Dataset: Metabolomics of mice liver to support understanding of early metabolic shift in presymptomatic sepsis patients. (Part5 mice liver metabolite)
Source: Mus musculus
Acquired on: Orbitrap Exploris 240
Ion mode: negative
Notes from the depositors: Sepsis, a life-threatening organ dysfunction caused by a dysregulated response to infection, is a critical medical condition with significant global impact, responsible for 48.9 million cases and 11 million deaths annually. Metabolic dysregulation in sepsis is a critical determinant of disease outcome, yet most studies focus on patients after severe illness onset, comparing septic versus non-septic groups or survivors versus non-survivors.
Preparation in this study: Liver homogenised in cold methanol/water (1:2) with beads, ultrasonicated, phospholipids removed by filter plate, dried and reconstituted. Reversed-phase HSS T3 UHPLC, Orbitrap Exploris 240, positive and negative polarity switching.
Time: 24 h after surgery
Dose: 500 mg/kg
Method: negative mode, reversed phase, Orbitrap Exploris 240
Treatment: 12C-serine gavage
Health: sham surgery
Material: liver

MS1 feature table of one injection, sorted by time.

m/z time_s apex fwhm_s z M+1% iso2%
259.872 849 1.1e5 8 - - -
297.864 849 1.0e5 3 - - -
597.790 849 9.8e4 5 - - -
262.858 849 7.9e4 3 - - -
561.865 849 7.8e4 6 - - -
222.841 849 6.1e4 5 - - -
482.811 849 5.3e4 14 - - -
231.871 849 4.7e4 25 - - -
328.890 851 4.4e4 41 - - -
175.962 852 7.2e4 25 - - -
610.810 853 4.6e4 51 - - -
611.717 853 4.3e4 14 - - -
256.868 855 4.5e4 28 - - -
271.874 855 4.5e4 139 - - -
462.877 856 5.3e4 7 - - -
195.855 856 4.1e4 11 - - -
452.923 859 4.2e4 20 - - -
519.778 859 4.3e4 58 - - -
754.740 860 4.2e4 6 - - -
358.841 861 5.9e4 20 - - -
114.949 861 5.4e4 29 - - -
397.138 861 5.4e4 36 - - -
184.890 863 4.4e4 40 - - -
297.925 864 4.3e4 34 - - -
487.170 865 7.9e4 10 - - -
445.239 865 6.3e4 15 - - -
461.217 865 5.6e4 15 - - -
357.922 865 5.3e4 64 - - -
156.895 865 4.2e4 22 - - -
470.198 865 9.7e4 9 1 25 37
451.808 865 4.4e4 18 - - -
474.193 866 3.1e5 14 1 27 -
454.135 866 1.5e5 13 - - -
701.156 866 4.9e4 5 - - -
460.213 867 1.9e5 13 - - -
402.164 867 1.3e5 13 - - -
473.191 867 8.2e4 12 - - -
426.172 867 6.6e4 13 - - -
503.156 867 5.0e4 14 - - -
624.755 867 4.6e4 22 - - -
464.164 867 2.0e5 13 - - -
383.190 867 1.6e5 10 - - -
255.929 867 1.3e5 16 - - -
466.161 867 7.4e4 14 - - -
575.126 867 6.4e4 10 - - -
712.459 867 6.2e4 9 - - -
456.132 868 8.9e4 16 - - -
444.106 868 7.8e4 13 - - -
446.103 868 5.9e4 15 - - -
440.156 868 5.9e4 17 - - -
372.901 868 4.3e4 41 - - -
450.184 869 1.3e5 13 - - -
633.167 869 8.2e4 10 - - -
565.097 869 4.7e4 7 - - -
465.166 870 5.2e4 12 - - -
191.932 871 5.8e4 19 - - -
425.170 871 2.0e5 13 - - -
235.827 871 6.0e4 9 - - -
384.194 871 5.6e4 11 - - -
171.947 871 5.3e4 59 - - -
619.767 872 4.7e4 26 - - -
350.858 873 4.4e4 9 - - -
550.799 874 4.6e4 8 - - -
417.849 875 5.0e4 11 - - -
278.890 875 4.2e4 43 - - -
276.896 876 4.1e4 20 - - -
384.874 876 4.5e4 10 - - -
159.887 878 4.4e4 10 - - -
591.762 880 4.4e4 5 - - -
165.894 882 4.6e4 43 - - -
199.851 882 4.4e4 7 - - -
553.876 882 4.5e4 16 - - -
225.799 886 5.6e4 5 - - -
278.890 887 4.7e4 8 - - -
672.780 887 4.7e4 18 - - -
219.951 888 1.3e5 12 - - -
462.878 888 6.7e4 11 - - -
